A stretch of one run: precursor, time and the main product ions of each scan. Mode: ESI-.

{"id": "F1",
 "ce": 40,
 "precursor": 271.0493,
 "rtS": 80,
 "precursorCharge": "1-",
 "peak_mz": [59.013, 71.013, 74.990, 87.008, 89.023, 101.023, 119.034, 132.995, 151.006, 165.022, 214.884, 214.906, 227.118, 271.050],
 "int": [156, 137, 644, 234, 113, 90, 57, 62, 240, 127, 66, 61, 47, 1000]}

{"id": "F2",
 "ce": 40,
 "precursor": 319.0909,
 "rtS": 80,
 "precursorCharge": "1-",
 "peak_mz": [61.987, 78.958, 106.861, 152.996, 204.889, 215.960, 245.047, 275.794, 283.108, 300.988, 319.087],
 "int": [1000, 33, 29, 45, 29, 322, 70, 32, 46, 85, 84]}

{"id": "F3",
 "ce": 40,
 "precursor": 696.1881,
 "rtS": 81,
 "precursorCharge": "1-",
 "peak_mz": [51.868, 52.254, 53.016, 62.373, 67.751, 218.494, 218.516, 222.639, 300.977, 301.024, 409.598],
 "int": [350, 307, 306, 424, 321, 1000, 819, 314, 661, 665, 361]}

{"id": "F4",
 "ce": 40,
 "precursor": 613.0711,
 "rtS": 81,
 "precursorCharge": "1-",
 "peak_mz": [60.896, 108.901, 122.992, 300.970, 301.038, 397.083, 441.068, 539.143],
 "int": [29, 1000, 33, 79, 43, 40, 41, 81]}

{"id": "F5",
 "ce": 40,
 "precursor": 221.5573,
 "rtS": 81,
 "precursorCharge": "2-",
 "peak_mz": [55.018, 59.013, 71.013, 83.013, 85.028, 89.023, 99.008, 101.023, 113.023, 129.018, 131.034, 159.029, 161.045, 214.165],
 "int": [242, 984, 669, 437, 1000, 279, 217, 707, 282, 406, 626, 221, 262, 443]}

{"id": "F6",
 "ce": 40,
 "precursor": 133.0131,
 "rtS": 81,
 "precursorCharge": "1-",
 "peak_mz": [53.905, 63.959, 79.110, 115.003],
 "int": [797, 731, 828, 1000]}

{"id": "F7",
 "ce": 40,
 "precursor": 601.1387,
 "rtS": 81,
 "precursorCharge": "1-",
 "peak_mz": [78.958, 96.968, 213.754, 213.780, 300.974, 301.015, 601.138],
 "int": [526, 1000, 88, 181, 40, 29, 91]}

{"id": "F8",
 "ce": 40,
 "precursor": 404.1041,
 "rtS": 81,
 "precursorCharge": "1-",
 "peak_mz": [61.987, 217.613],
 "int": [1000, 36]}

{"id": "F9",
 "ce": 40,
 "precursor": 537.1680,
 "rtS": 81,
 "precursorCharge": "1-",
 "peak_mz": [59.013, 75.007, 85.029, 87.008, 89.024, 105.019, 129.018, 147.030, 159.030, 177.041, 195.050, 288.182, 300.965, 301.007],
 "int": [36, 134, 21, 47, 26, 52, 126, 24, 23, 39, 1000, 21, 35, 89]}

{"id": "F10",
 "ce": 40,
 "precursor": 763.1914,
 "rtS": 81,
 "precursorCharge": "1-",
 "peak_mz": [78.958, 96.968, 129.104, 188.829, 216.149, 266.785, 300.975, 301.009, 604.197, 683.331],
 "int": [672, 1000, 30, 32, 291, 29, 55, 65, 30, 33]}

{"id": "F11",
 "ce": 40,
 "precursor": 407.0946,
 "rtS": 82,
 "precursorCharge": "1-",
 "peak_mz": [62.963, 64.979, 78.959, 89.024, 179.058, 214.871, 214.896, 214.916, 214.937, 214.962, 214.986, 300.975, 371.124, 407.095],
 "int": [128, 1000, 176, 178, 115, 110, 280, 522, 403, 143, 113, 298, 245, 659]}

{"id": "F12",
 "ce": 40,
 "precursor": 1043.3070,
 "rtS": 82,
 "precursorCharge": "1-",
 "peak_mz": [300.989, 315.393, 432.167, 539.146, 710.514, 802.246],
 "int": [1000, 135, 130, 426, 305, 182]}

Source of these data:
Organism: Triticum aestivum
Instrument: Thermo Q Exactive HF-X Orbitrap
This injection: extract: 80% methanol; method: negative polarity, C18; material: grain; strain: Zhoumai 22; chromatography: Reversed phase; Thermo Hypersil GOLD C18 (100 x 2.1mm, 1.9um); cultivar: ZM22
Dataset: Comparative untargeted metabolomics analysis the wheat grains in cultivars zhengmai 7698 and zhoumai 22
